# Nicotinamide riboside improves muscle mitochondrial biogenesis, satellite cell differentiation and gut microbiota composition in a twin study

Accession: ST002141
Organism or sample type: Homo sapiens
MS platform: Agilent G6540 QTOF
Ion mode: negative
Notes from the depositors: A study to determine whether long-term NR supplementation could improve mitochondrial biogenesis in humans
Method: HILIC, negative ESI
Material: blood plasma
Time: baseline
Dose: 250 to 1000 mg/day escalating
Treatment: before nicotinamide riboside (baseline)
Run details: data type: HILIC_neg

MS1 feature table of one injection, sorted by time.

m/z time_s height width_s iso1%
352.994 62 1.2e3 16 -
430.999 62 1.2e3 15 -
378.996 62 1.2e3 14 -
691.006 62 1.2e3 22 61
537.001 62 1.2e3 62 -
240.991 62 1.2e3 21 -
648.998 62 1.2e3 10 -
428.994 62 1.1e3 9 -
647.001 62 1.1e3 27 -
707.003 62 1.1e3 18 -
729.004 62 1.1e3 35 -
176.999 62 1.1e3 4 -
576.994 62 1.1e3 6 -
601.004 62 1.1e3 7 43
270.994 62 1.1e3 2 -
624.996 62 1.1e3 10 -
663.000 62 1.1e3 23 -
781.013 62 1.1e3 10 49
611.004 62 1.1e3 12 -
697.001 62 1.0e3 52 -
755.004 62 1.0e3 27 -
701.009 62 1.0e3 18 -
168.990 62 1.0e3 12 -
741.004 62 1.0e3 33 -
266.988 62 1.0e3 7 -
134.866 62 1.0e3 5 -
667.001 62 1.0e3 18 -
282.996 62 9.9e2 8 -
711.005 62 9.4e2 16 -
802.560 62 9.4e2 3 -
851.001 62 9.2e2 19 -
132.868 62 9.1e2 4 -
819.013 62 8.9e2 12 -
241.008 62 8.8e2 3 -
789.003 62 8.7e2 23 -
837.012 62 8.3e2 9 -
867.017 62 8.1e2 12 -
492.996 63 1.2e3 22 -
572.998 63 1.2e3 10 -
553.000 63 1.2e3 18 -
793.011 63 1.2e3 6 -
574.999 63 1.2e3 35 -
348.999 63 1.2e3 4 -
733.007 63 1.2e3 31 -
845.009 63 1.2e3 21 -
410.993 63 1.1e3 9 -
607.000 63 1.1e3 48 -
795.005 63 1.0e3 45 -
614.997 63 1.0e3 11 -
663.004 63 1.0e3 28 -
747.005 63 9.7e2 13 -
773.005 63 9.7e2 25 -
787.007 63 9.3e2 23 -
744.995 63 9.0e2 9 -
310.994 63 8.8e2 23 -
913.006 63 8.3e2 11 -
414.998 64 1.2e3 64 -
1033.994 64 1.0e3 20 -
236.980 64 9.4e2 6 -
760.996 64 8.1e2 4 -
737.001 64 1.2e3 8 -
669.003 64 1.1e3 29 -
250.994 64 1.1e3 27 -
412.998 64 1.1e3 31 -
809.012 65 8.8e2 13 -
422.997 65 1.2e3 17 -
733.004 65 9.3e2 16 -
336.988 65 8.5e2 6 -
777.000 65 8.3e2 13 -
432.995 67 1.2e3 11 -
625.005 67 8.9e2 9 -
486.996 67 1.2e3 13 -
807.010 68 9.2e2 16 -
617.004 69 1.0e3 6 -
746.996 69 8.2e2 4 -
552.996 69 1.1e3 4 -
825.006 69 9.1e2 24 -
634.331 69 9.1e2 4 -
797.009 69 8.6e2 13 -
181.050 69 8.2e2 6 -
442.995 70 1.0e3 24 -
524.335 70 9.7e2 3 -
749.004 70 9.6e2 15 -
685.001 70 1.0e3 12 -
566.994 70 9.6e2 5 -
360.993 70 9.1e2 4 -
344.987 71 1.3e3 16 -
524.997 71 1.2e3 15 -
380.994 71 1.2e3 16 -
656.999 71 1.1e3 25 -
500.998 71 1.0e3 4 -
617.000 71 1.0e3 15 -
586.998 71 1.0e3 10 -
661.006 71 8.9e2 4 -
576.992 71 8.7e2 12 -
883.005 71 8.6e2 7 -
328.997 71 8.5e2 5 -
742.999 71 8.3e2 17 -
793.007 71 8.3e2 27 -
286.988 71 8.2e2 9 -
865.009 71 8.2e2 19 -
472.999 72 1.2e3 12 -
549.004 72 1.2e3 16 -
334.992 72 1.1e3 9 -
226.990 72 1.1e3 4 -
603.004 72 1.0e3 20 -
320.999 72 1.0e3 10 -
719.003 72 9.5e2 10 -
312.991 72 9.2e2 15 -
671.005 72 9.0e2 21 -
236.996 72 8.8e2 4 -
723.013 72 8.7e2 5 -
348.996 72 8.3e2 7 -
811.002 72 8.2e2 7 -
570.997 72 1.2e3 24 -
673.002 72 1.2e3 34 -
530.301 72 1.1e3 3 -
693.003 72 9.7e2 7 -
755.004 72 9.6e2 6 -
676.994 72 8.9e2 7 -
781.002 72 8.3e2 24 -
769.003 73 8.7e2 13 -
829.003 73 8.4e2 13 -
416.995 74 1.3e3 11 -
402.993 74 1.0e3 6 -
614.342 74 1.0e3 2 -
649.001 75 9.8e2 9 -
322.997 75 8.6e2 6 -
481.000 75 1.1e3 20 -
656.318 75 1.0e3 4 -
831.011 75 9.2e2 24 -
1111.690 76 1.0e3 3 -
320.992 76 8.8e2 8 -
558.329 76 8.7e2 4 -
601.005 76 8.7e2 9 -
574.996 76 8.1e2 7 -
503.005 76 9.3e2 10 -
611.001 76 9.2e2 15 -
291.006 76 8.9e2 9 -
382.994 77 1.2e3 7 -
506.325 77 1.2e3 2 -
486.999 77 1.1e3 14 -
615.001 78 1.1e3 20 -
593.002 78 1.0e3 27 -
556.316 78 9.8e2 3 -
735.005 78 9.5e2 4 -
428.994 78 9.3e2 20 -
823.019 78 8.1e2 4 -
259.001 78 1.2e3 16 -
330.998 78 1.1e3 3 -
302.993 78 1.0e3 6 -
352.993 78 8.8e2 6 -
338.998 79 1.1e3 12 -
462.994 79 1.0e3 10 -
513.004 79 1.0e3 14 -
723.004 79 9.2e2 15 -
773.003 79 9.1e2 23 -
669.006 80 1.2e3 21 -
564.999 80 1.2e3 28 -
560.996 80 1.1e3 24 -
504.309 80 9.9e2 4 -
403.000 80 9.5e2 10 -
518.994 80 1.3e3 10 -
468.996 80 1.1e3 25 -
226.997 80 1.0e3 4 -
520.998 80 9.7e2 8 -
620.996 80 9.5e2 13 -
304.991 80 9.5e2 6 -
1579.000 80 8.6e2 2 -
364.995 80 8.1e2 7 -
1554.997 81 1.0e3 3 85
632.993 81 1.0e3 8 -
639.005 81 9.3e2 6 -
342.994 81 9.1e2 8 -
509.004 81 9.0e2 5 -
757.006 81 8.9e2 18 -
290.988 81 8.4e2 5 -
661.008 81 8.1e2 5 -
608.994 81 8.1e2 5 -
705.002 81 1.0e3 26 -
464.999 81 9.6e2 19 -
292.985 81 9.1e2 7 -
1531.000 82 1.1e3 2 -
274.992 82 1.1e3 8 -
426.992 82 1.1e3 8 -
515.003 82 9.2e2 6 -
360.994 82 8.5e2 3 -
306.998 83 1.2e3 23 -
573.000 83 1.1e3 21 -
632.999 83 1.1e3 15 -
298.994 83 9.8e2 28 -
647.002 83 1.2e3 41 -
568.990 83 1.0e3 7 -
1103.651 83 8.5e2 4 -
448.996 84 1.2e3 42 -
404.997 84 1.0e3 3 -
474.994 84 9.8e2 20 -
637.001 84 9.4e2 25 -
675.005 84 9.1e2 14 -
673.007 84 8.2e2 6 -
